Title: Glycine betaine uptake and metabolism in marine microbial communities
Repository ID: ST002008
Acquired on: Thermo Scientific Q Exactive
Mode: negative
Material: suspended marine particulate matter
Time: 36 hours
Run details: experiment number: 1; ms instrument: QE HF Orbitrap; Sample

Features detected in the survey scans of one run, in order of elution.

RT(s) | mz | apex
810 | 72.008 | 2.0e5
810 | 256.911 | 1.5e5
811 | 188.954 | 1.6e5
812 | 112.998 | 1.7e5
814 | 226.054 | 3.9e5
815 | 61.005 | 2.5e5
815 | 111.019 | 1.4e5
816 | 162.959 | 1.4e5
817 | 101.034 | 1.5e5
818 | 80.011 | 2.0e5
818 | 101.023 | 1.6e5
819 | 149.008 | 1.5e5
819 | 117.018 | 1.3e5
819 | 112.984 | 1.1e5
820 | 61.037 | 1.6e5
821 | 176.932 | 2.8e5
821 | 61.009 | 2.0e5
821 | 92.049 | 1.9e5
822 | 99.019 | 2.8e5
822 | 138.066 | 2.6e5
823 | 66.009 | 6.2e5
823 | 82.029 | 5.6e5
823 | 367.036 | 3.2e5
823 | 108.019 | 3.1e5
823 | 97.040 | 2.3e5
823 | 96.008 | 1.9e5
823 | 125.035 | 1.9e5
823 | 158.934 | 1.6e5
824 | 60.870 | 5.6e5
824 | 72.008 | 2.1e5
824 | 129.091 | 1.5e5
824 | 242.904 | 1.3e5
824 | 190.073 | 1.7e5
824 | 115.039 | 1.6e5
825 | 121.051 | 6.2e5
825 | 118.040 | 6.0e5
825 | 130.040 | 6.0e5
825 | 134.035 | 5.1e5
825 | 133.051 | 4.5e5
825 | 186.078 | 4.2e5
825 | 175.062 | 4.1e5
825 | 189.078 | 3.7e5
825 | 90.009 | 3.3e5
825 | 93.008 | 2.8e5
825 | 149.046 | 2.2e5
825 | 121.040 | 2.2e5
825 | 173.083 | 2.0e5
825 | 202.073 | 1.7e5
825 | 238.879 | 1.6e5
825 | 160.051 | 1.6e5
825 | 216.089 | 1.5e5
826 | 120.056 | 7.7e5
826 | 131.035 | 7.2e5
826 | 136.051 | 6.3e5
826 | 150.066 | 4.7e5
826 | 122.035 | 4.6e5
826 | 123.055 | 4.1e5
826 | 142.972 | 3.6e5
826 | 147.067 | 3.6e5
826 | 95.024 | 3.6e5
826 | 187.062 | 2.1e5
826 | 100.039 | 1.6e5
826 | 164.046 | 1.3e5
828 | 103.998 | 4.8e5
829 | 137.940 | 2.1e5
830 | 61.027 | 4.0e5
830 | 172.062 | 2.5e5
831 | 131.035 | 6.4e5
831 | 61.005 | 3.0e5
832 | 315.865 | 5.4e5
833 | 316.861 | 7.9e5
833 | 93.033 | 3.7e5
833 | 213.073 | 3.2e5
834 | 174.937 | 4.3e5
836 | 505.856 | 3.2e5
836 | 332.838 | 2.4e5
837 | 100.959 | 4.2e5
837 | 198.919 | 3.4e5
837 | 217.897 | 1.8e5
838 | 60.870 | 8.0e5
838 | 314.877 | 7.6e5
838 | 97.010 | 5.4e5
838 | 218.905 | 4.4e5
838 | 227.996 | 4.0e5
838 | 95.951 | 3.9e5
838 | 81.952 | 3.4e5
838 | 96.889 | 2.9e5
838 | 198.927 | 2.5e5
838 | 194.229 | 2.0e5
839 | 91.021 | 2.8e5
840 | 232.874 | 5.6e5
840 | 61.027 | 3.8e5
840 | 88.003 | 2.9e5
840 | 412.832 | 1.9e5
841 | 82.040 | 6.5e5
841 | 184.007 | 4.8e5
841 | 61.036 | 3.7e5
841 | 218.894 | 2.5e5
842 | 122.035 | 7.6e5
842 | 95.024 | 7.0e5
842 | 107.024 | 5.6e5
842 | 65.997 | 5.6e5
842 | 97.040 | 5.2e5
842 | 111.055 | 5.1e5
842 | 124.051 | 4.9e5
842 | 172.062 | 3.8e5
842 | 74.024 | 3.5e5
842 | 114.019 | 3.4e5
842 | 213.073 | 2.3e5
843 | 97.008 | 8.0e5
843 | 227.993 | 4.0e5
844 | 144.056 | 2.4e5
845 | 157.051 | 7.3e5
845 | 90.009 | 5.1e5
845 | 198.078 | 3.6e5
847 | 152.917 | 7.4e5
848 | 87.044 | 3.7e5
848 | 115.039 | 2.3e5
849 | 60.957 | 3.9e5
849 | 61.005 | 2.8e5
849 | 336.859 | 1.9e5
850 | 434.814 | 2.4e5
851 | 61.036 | 3.4e5
851 | 161.046 | 2.5e5
851 | 143.107 | 2.5e5
851 | 107.037 | 1.5e5
853 | 61.010 | 2.2e5
853 | 60.973 | 1.9e5
853 | 129.091 | 1.5e5
854 | 61.998 | 2.2e5
854 | 196.885 | 1.9e5
854 | 101.034 | 1.4e5
855 | 238.879 | 2.0e5
855 | 138.019 | 1.7e5
855 | 149.008 | 1.4e5
856 | 191.019 | 4.2e5
856 | 61.027 | 3.6e5
858 | 176.932 | 2.7e5
859 | 157.051 | 7.2e5
859 | 123.055 | 6.7e5
859 | 86.024 | 5.2e5
859 | 144.056 | 3.4e5
859 | 173.083 | 2.7e5
859 | 190.073 | 2.5e5
859 | 216.089 | 2.4e5
859 | 210.078 | 2.4e5
859 | 84.008 | 2.2e5
859 | 87.019 | 2.0e5
859 | 133.059 | 1.9e5
859 | 183.067 | 1.9e5
859 | 191.093 | 1.4e5
859 | 166.054 | 1.3e5
860 | 163.062 | 7.1e5
860 | 171.067 | 7.1e5
860 | 121.051 | 6.9e5
860 | 122.035 | 6.8e5
860 | 130.040 | 6.8e5
860 | 134.035 | 6.7e5
860 | 118.040 | 6.3e5
860 | 150.066 | 5.4e5
860 | 186.078 | 5.1e5
860 | 133.051 | 4.8e5
860 | 100.039 | 2.1e5
860 | 134.071 | 2.1e5
860 | 135.055 | 1.9e5
860 | 210.059 | 1.7e5
860 | 158.934 | 1.5e5
860 | 72.992 | 1.5e5
860 | 80.916 | 1.3e5
861 | 133.040 | 2.2e5
861 | 89.013 | 2.2e5
861 | 184.062 | 1.8e5
861 | 164.046 | 1.8e5
861 | 119.060 | 1.8e5
861 | 128.967 | 1.4e5
861 | 100.003 | 1.1e5
864 | 114.935 | 1.6e5
864 | 76.969 | 1.2e5
865 | 61.036 | 3.2e5
868 | 108.056 | 1.9e5
868 | 175.062 | 5.2e5
868 | 187.062 | 3.3e5
868 | 173.046 | 2.6e5
868 | 339.904 | 2.1e5
868 | 213.089 | 1.8e5
868 | 249.970 | 1.5e5
868 | 150.030 | 1.3e5
868 | 146.055 | 1.2e5
870 | 189.040 | 1.9e5
870 | 174.067 | 1.7e5
870 | 158.046 | 1.7e5
870 | 196.062 | 1.4e5
870 | 174.078 | 1.4e5
870 | 138.030 | 1.3e5
871 | 134.035 | 7.6e5
871 | 171.067 | 7.4e5
871 | 108.019 | 7.3e5
871 | 107.024 | 7.3e5
871 | 159.067 | 7.2e5
871 | 90.009 | 7.2e5
